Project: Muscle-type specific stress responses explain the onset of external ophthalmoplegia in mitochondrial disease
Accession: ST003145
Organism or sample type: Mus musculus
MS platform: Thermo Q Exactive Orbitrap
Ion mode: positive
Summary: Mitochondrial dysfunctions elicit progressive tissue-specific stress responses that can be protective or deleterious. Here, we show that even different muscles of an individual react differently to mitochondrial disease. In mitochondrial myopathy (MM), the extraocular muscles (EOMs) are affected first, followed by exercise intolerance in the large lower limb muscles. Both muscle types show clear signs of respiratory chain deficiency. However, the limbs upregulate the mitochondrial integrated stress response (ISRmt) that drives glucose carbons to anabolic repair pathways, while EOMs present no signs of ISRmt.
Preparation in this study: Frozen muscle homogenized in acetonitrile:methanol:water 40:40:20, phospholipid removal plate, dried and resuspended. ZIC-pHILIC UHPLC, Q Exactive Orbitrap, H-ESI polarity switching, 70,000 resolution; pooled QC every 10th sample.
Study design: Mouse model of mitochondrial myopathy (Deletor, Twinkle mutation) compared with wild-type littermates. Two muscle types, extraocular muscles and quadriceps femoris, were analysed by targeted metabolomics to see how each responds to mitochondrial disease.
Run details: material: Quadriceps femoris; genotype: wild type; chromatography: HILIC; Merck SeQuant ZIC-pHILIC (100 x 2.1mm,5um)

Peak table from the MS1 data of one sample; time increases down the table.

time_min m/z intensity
10.69 74.071 1.9e5
10.69 79.990 1.7e5
10.69 140.143 1.3e5
10.71 250.051 1.2e6
10.71 273.119 6.6e5
10.71 211.119 5.5e5
10.71 156.070 4.0e5
10.71 310.087 3.1e5
10.71 212.085 2.9e5
10.71 198.185 1.5e5
10.71 76.057 1.3e5
10.73 276.167 8.5e5
10.73 346.047 5.1e5
10.73 343.165 3.5e5
10.73 239.081 2.6e5
10.73 249.054 2.5e5
10.73 116.107 2.5e5
10.73 386.899 2.2e5
10.73 256.129 1.7e5
10.73 316.060 1.6e5
10.73 379.075 1.6e5
10.73 384.295 1.4e5
10.73 203.114 1.4e5
10.73 333.177 1.3e5
10.75 218.150 1.1e6
10.75 117.066 6.2e5
10.75 527.071 6.0e5
10.75 157.074 5.9e5
10.75 448.166 4.6e5
10.75 249.637 3.3e5
10.75 180.062 2.5e5
10.75 402.210 2.5e5
10.75 150.076 2.3e5
10.75 256.069 2.0e5
10.75 213.094 1.9e5
10.75 77.036 1.8e5
10.75 254.125 1.6e5
10.75 146.980 1.6e5
10.77 246.156 1.5e6
10.77 116.034 7.2e5
